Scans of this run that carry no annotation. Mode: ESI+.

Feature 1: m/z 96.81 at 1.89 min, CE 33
main peaks (over 20%) | 96.82
other peaks (up to 20%) | 68.94, 68.04

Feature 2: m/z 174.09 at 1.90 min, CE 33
main peaks (over 20%) | 128.03, 127.09
other peaks (up to 20%) | 126.21, 157.07, 156.07

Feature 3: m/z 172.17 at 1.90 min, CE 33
main peaks (over 20%) | 126.04, 127.14, 125.05
other peaks (up to 20%) | 155.02, 124.15, 156.07

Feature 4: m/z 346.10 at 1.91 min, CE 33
main peaks (over 20%) | 174.02, 172.10, 173.01
other peaks (up to 20%) | 128.07, 175.22, 127.10, 126.01

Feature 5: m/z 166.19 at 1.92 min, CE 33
main peaks (over 20%) | 119.88
other peaks (up to 20%) | 148.99

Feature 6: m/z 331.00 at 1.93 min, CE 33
main peaks (over 20%) | 166.06
other peaks (up to 20%) | 119.97

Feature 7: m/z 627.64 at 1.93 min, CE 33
main peaks (over 20%) | 219.13, 570.46, 544.47, 571.42, 545.59
other peaks (up to 20%) | 584.55, 220.23, 187.98, 465.45, 596.52

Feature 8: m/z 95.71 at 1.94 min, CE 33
main peaks (over 20%) | 94.82, 95.88

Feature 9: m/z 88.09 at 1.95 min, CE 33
main peaks (over 20%) | 87.94
other peaks (up to 20%) | 70.96

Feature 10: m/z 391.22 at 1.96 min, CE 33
main peaks (over 20%) | 373.30, 149.03, 177.05
other peaks (up to 20%) | 279.06, 166.90, 215.21, 316.33, 187.17, 345.24

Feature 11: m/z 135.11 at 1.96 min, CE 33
main peaks (over 20%) | 88.93, 135.17

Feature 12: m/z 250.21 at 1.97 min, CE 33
main peaks (over 20%) | 135.93
other peaks (up to 20%) | 136.92

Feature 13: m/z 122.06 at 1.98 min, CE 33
main peaks (over 20%) | 104.86, 121.99

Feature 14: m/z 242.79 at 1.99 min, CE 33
main peaks (over 20%) | 122.01
other peaks (up to 20%) | 105.06, 196.19

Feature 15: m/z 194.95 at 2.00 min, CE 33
main peaks (over 20%) | 90.82, 102.02, 122.01
other peaks (up to 20%) | 74.02, 163.00, 177.12, 91.93, 161.91, 105.02, 102.98

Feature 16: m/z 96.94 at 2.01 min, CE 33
main peaks (over 20%) | 96.91, 96.03

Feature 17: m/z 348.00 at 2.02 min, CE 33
main peaks (over 20%) | 168.97, 331.01
other peaks (up to 20%) | 180.13, 313.17, 330.33

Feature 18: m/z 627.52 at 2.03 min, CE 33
main peaks (over 20%) | 570.52, 219.14, 544.56, 571.59, 545.58
other peaks (up to 20%) | 584.61, 220.06, 188.08, 596.52, 465.48

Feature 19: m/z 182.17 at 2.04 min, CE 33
main peaks (over 20%) | 134.00, 164.09, 133.04, 135.02, 83.91, 165.08, 151.03
other peaks (up to 20%) | 136.06, 122.99, 148.93

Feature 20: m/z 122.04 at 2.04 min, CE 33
main peaks (over 20%) | 104.97, 121.89

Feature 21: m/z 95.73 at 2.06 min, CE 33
main peaks (over 20%) | 95.80
other peaks (up to 20%) | 79.09

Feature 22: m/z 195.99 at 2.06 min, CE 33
main peaks (over 20%) | 163.98
other peaks (up to 20%) | 163.11, 178.06, 179.08, 177.05, 122.06, 120.83

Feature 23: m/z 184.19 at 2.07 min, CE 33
main peaks (over 20%) | 166.98, 123.98
other peaks (up to 20%) | 166.16, 168.01

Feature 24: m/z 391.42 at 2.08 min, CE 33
main peaks (over 20%) | 219.16
other peaks (up to 20%) | 162.00, 220.25, 188.17, 149.03, 334.27, 308.37, 163.13, 165.16, 170.09

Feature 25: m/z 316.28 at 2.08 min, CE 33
main peaks (over 20%) | 216.13
other peaks (up to 20%) | 175.96, 217.26, 260.25, 184.19, 159.16

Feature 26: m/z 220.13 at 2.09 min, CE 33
main peaks (over 20%) | 202.14, 89.91, 184.06
other peaks (up to 20%) | 174.20

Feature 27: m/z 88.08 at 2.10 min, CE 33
main peaks (over 20%) | 87.94
other peaks (up to 20%) | 86.93

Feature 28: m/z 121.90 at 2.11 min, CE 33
main peaks (over 20%) | 104.89, 122.04

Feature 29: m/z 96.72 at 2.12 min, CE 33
main peaks (over 20%) | 96.99
other peaks (up to 20%) | 69.07

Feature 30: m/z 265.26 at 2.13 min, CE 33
main peaks (over 20%) | 248.20, 177.05, 206.23
other peaks (up to 20%) | 114.07, 249.24, 151.94, 114.97, 178.14, 88.98, 207.09

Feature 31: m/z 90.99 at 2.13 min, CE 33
main peaks (over 20%) | 90.85
other peaks (up to 20%) | 72.96, 71.96, 74.06, 63.00

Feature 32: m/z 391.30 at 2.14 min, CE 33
main peaks (over 20%) | 219.15
other peaks (up to 20%) | 162.09, 220.10, 148.91, 188.15, 334.36, 308.38, 170.10, 163.10

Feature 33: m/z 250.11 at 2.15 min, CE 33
main peaks (over 20%) | 83.87
other peaks (up to 20%) | 136.03

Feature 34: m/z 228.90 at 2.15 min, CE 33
main peaks (over 20%) | 212.15, 211.13, 115.93, 121.89
other peaks (up to 20%) | 210.08, 196.00, 180.74, 150.98, 187.12, 193.16

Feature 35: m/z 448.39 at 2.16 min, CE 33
main peaks (over 20%) | 259.16, 301.30, 430.35, 406.35, 284.14, 319.12, 302.29, 431.38
other peaks (up to 20%) | 260.22, 407.44

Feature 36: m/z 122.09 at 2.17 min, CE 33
main peaks (over 20%) | 104.97, 121.90

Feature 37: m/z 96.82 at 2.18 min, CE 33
main peaks (over 20%) | 96.82, 95.88

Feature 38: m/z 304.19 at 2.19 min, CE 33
main peaks (over 20%) | 286.88, 199.03
other peaks (up to 20%) | 286.12, 285.31

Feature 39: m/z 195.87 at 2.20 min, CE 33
main peaks (over 20%) | 163.92
other peaks (up to 20%) | 163.12, 178.05, 177.15, 181.54, 178.92

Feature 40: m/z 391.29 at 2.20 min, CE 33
main peaks (over 20%) | 219.18
other peaks (up to 20%) | 161.95, 220.21, 188.10, 149.02, 334.26, 308.17, 163.12

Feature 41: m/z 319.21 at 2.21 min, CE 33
main peaks (over 20%) | 277.20, 284.20, 302.13, 301.36
other peaks (up to 20%) | 278.22, 285.23, 303.10

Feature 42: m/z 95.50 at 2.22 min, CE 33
main peaks (over 20%) | 94.93, 95.87

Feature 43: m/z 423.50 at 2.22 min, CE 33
main peaks (over 20%) | 391.40
other peaks (up to 20%) | 392.43

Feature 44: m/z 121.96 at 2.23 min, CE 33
main peaks (over 20%) | 105.01, 121.90

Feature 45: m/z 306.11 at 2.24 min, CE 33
main peaks (over 20%) | 129.84, 220.08, 201.91, 288.08, 243.22
other peaks (up to 20%) | 174.13, 215.21, 287.37, 289.09, 131.00

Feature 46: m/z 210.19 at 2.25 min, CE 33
main peaks (over 20%) | 192.03, 193.04, 191.16

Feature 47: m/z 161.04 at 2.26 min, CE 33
main peaks (over 20%) | 143.99

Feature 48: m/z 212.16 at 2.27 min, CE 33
main peaks (over 20%) | 193.17, 194.11, 192.18
other peaks (up to 20%) | 195.24

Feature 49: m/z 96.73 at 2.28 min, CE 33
main peaks (over 20%) | 96.97, 95.90

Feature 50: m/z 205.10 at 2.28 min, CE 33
main peaks (over 20%) | 188.03

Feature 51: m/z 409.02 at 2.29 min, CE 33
main peaks (over 20%) | 205.06, 187.98
other peaks (up to 20%) | 146.03

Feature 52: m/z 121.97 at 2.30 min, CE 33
main peaks (over 20%) | 104.94, 122.01

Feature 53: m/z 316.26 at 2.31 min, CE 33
main peaks (over 20%) | 101.98, 123.03
other peaks (up to 20%) | 184.03, 255.12, 114.91, 127.98, 103.01, 133.02

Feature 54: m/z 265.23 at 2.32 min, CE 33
main peaks (over 20%) | 248.15, 177.05
other peaks (up to 20%) | 206.14, 114.05, 249.13, 152.02, 114.95, 178.19, 89.00

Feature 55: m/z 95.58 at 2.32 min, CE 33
main peaks (over 20%) | 95.80
other peaks (up to 20%) | 66.90

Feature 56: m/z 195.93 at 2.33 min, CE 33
main peaks (over 20%) | 163.96, 163.28
other peaks (up to 20%) | 178.00, 181.88, 177.04, 178.93

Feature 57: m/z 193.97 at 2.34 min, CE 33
main peaks (over 20%) | 176.81, 159.03
other peaks (up to 20%) | 161.89, 176.12, 175.15, 161.13, 134.97, 149.00

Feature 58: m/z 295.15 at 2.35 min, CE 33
main peaks (over 20%) | 223.60, 277.18, 261.75
other peaks (up to 20%) | 276.43, 193.28, 251.04, 250.29, 278.27, 224.35, 123.16

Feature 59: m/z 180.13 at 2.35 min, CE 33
main peaks (over 20%) | 163.13, 144.95, 162.14, 134.07, 133.01
other peaks (up to 20%) | 152.17, 135.02, 104.86, 132.19, 119.12

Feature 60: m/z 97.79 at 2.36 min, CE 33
main peaks (over 20%) | 97.87
other peaks (up to 20%) | 68.88, 54.79, 69.92, 79.04

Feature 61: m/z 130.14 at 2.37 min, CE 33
main peaks (over 20%) | 130.09
other peaks (up to 20%) | 74.00

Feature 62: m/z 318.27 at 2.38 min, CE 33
main peaks (over 20%) | 265.10, 205.07, 301.07, 247.08, 229.07
other peaks (up to 20%) | 187.05, 300.36, 180.17, 179.01, 120.98

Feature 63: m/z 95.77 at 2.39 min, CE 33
main peaks (over 20%) | 95.86
other peaks (up to 20%) | 66.90

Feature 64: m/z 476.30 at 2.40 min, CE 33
main peaks (over 20%) | 417.11, 221.09
other peaks (up to 20%) | 418.16, 222.02

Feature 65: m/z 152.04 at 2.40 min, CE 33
main peaks (over 20%) | 134.97
other peaks (up to 20%) | 123.01

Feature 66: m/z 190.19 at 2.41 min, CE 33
main peaks (over 20%) | 172.99

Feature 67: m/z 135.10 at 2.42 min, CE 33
main peaks (over 20%) | 88.93, 135.08
other peaks (up to 20%) | 117.08, 72.84

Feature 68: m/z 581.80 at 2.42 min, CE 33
main peaks (over 20%) | 540.24, 553.02, 553.70, 219.25
other peaks (up to 20%) | 560.21, 541.19, 566.33, 391.45, 500.43, 220.21

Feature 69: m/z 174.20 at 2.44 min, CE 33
main peaks (over 20%) | 174.09, 118.13, 156.03, 99.95
other peaks (up to 20%) | 113.99, 157.08, 72.01, 119.11, 130.01, 128.07

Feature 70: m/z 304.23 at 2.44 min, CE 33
main peaks (over 20%) | 286.84
other peaks (up to 20%) | 199.03, 285.67

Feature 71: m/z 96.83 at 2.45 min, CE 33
main peaks (over 20%) | 96.82
other peaks (up to 20%) | 94.94, 67.92

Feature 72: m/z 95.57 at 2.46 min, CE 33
main peaks (over 20%) | 94.95, 95.92

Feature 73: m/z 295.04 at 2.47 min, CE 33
main peaks (over 20%) | 278.01, 277.27
other peaks (up to 20%) | 223.71, 198.02, 232.88, 250.90

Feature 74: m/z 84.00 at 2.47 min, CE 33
main peaks (over 20%) | 83.84
other peaks (up to 20%) | 74.03

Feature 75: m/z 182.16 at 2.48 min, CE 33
main peaks (over 20%) | 164.12, 165.14, 147.02, 134.06, 82.98
other peaks (up to 20%) | 132.94, 135.02, 121.05, 104.83, 80.92

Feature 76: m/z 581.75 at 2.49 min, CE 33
main peaks (over 20%) | 553.21, 539.99, 540.72, 219.11
other peaks (up to 20%) | 554.15, 560.71, 559.74, 500.75, 391.42, 566.63

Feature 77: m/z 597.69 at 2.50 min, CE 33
main peaks (over 20%) | 581.79
other peaks (up to 20%) | 582.71, 219.14, 569.23, 556.01, 556.72, 580.66, 540.34, 579.50

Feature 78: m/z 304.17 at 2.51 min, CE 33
main peaks (over 20%) | 286.92, 286.31, 198.99

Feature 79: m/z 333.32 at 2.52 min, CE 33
main peaks (over 20%) | 289.26
other peaks (up to 20%) | 290.31

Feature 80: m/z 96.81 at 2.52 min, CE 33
main peaks (over 20%) | 95.88, 96.89

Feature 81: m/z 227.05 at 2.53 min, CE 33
main peaks (over 20%) | 113.97
other peaks (up to 20%) | 209.08

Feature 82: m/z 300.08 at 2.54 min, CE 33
main peaks (over 20%) | 283.15

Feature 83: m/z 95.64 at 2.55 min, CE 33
main peaks (over 20%) | 95.83, 94.92

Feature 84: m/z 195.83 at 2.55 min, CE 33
main peaks (over 20%) | 163.91, 163.21
other peaks (up to 20%) | 177.95, 176.98, 179.06, 181.77, 172.09

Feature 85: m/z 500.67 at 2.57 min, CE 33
main peaks (over 20%) | 472.23, 458.96, 459.73, 219.19
other peaks (up to 20%) | 478.96, 163.08, 473.08, 162.00, 485.57, 479.68

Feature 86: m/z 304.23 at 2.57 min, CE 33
main peaks (over 20%) | 286.83
other peaks (up to 20%) | 198.96, 286.21

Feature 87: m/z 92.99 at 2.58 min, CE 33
main peaks (over 20%) | 93.14
other peaks (up to 20%) | 61.06, 74.93

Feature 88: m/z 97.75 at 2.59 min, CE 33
main peaks (over 20%) | 97.93
other peaks (up to 20%) | 68.89

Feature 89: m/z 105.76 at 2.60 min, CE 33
main peaks (over 20%) | 105.87
other peaks (up to 20%) | 87.94, 88.89, 86.95

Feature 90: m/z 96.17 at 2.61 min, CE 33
main peaks (over 20%) | 95.96, 94.89

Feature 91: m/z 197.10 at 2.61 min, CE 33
main peaks (over 20%) | 178.95
other peaks (up to 20%) | 151.03

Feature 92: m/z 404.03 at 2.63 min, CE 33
main peaks (over 20%) | 225.12, 207.01
other peaks (up to 20%) | 179.96, 386.64

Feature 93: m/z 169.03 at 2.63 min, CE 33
main peaks (over 20%) | 150.92

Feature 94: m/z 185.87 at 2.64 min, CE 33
main peaks (over 20%) | 169.07, 109.98, 167.10
other peaks (up to 20%) | 168.18, 110.92, 156.92

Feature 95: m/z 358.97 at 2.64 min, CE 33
main peaks (over 20%) | 190.98
other peaks (up to 20%) | 189.95

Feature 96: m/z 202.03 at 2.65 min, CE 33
main peaks (over 20%) | 185.08, 184.26
other peaks (up to 20%) | 182.95, 159.18, 156.05

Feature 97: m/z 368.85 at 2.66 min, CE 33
main peaks (over 20%) | 184.96
other peaks (up to 20%) | 109.98

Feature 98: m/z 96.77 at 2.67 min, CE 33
main peaks (over 20%) | 96.93
other peaks (up to 20%) | 68.90, 79.06

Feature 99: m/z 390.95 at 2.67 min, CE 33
main peaks (over 20%) | 207.06
other peaks (up to 20%) | 206.25

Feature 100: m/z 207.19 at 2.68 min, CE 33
main peaks (over 20%) | 189.11, 188.20, 173.95, 171.09, 190.02
other peaks (up to 20%) | 192.03, 174.91, 121.99, 146.18, 170.31

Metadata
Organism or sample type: Nicotiana tabacum
Method: LC-MS positive ion mode, Thermo LTQ
Strain: White Burley
Material: leaf
Study: M-CMV infected Nicotiana tabacum
